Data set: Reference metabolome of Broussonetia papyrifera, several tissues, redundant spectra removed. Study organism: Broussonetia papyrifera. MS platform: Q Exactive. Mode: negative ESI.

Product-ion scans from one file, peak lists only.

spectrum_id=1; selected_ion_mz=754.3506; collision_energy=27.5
61.9883 1.000
END

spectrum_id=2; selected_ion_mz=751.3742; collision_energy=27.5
75.0087 1.000
397.1351 0.074
277.2169 0.034
415.1462 0.025
72.9930 0.022
END

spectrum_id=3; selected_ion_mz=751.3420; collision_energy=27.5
96.9601 1.000
79.9573 0.035
END

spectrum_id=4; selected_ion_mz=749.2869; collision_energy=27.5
163.0401 1.000
337.0927 0.649
119.0502 0.538
191.0560 0.485
173.0455 0.077
338.0957 0.060
164.0437 0.059
93.0346 0.035
155.0347 0.032
85.0295 0.030
111.0453 0.027
120.0536 0.023
383.0768 0.023
END

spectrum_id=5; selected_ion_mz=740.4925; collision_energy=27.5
61.9883 1.000
740.4921 0.020
END

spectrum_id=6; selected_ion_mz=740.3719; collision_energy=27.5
61.9883 1.000
399.1396 0.024
END

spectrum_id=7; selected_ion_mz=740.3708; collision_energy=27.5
61.9882 1.000
END

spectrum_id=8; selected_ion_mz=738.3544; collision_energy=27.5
61.9883 1.000
END

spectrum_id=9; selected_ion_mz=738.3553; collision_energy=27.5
61.9883 1.000
END

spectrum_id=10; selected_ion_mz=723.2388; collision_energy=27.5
96.9601 1.000
79.9574 0.034
END

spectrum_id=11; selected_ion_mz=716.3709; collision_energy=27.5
61.9883 1.000
END

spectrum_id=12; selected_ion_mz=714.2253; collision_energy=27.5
61.9883 1.000
END
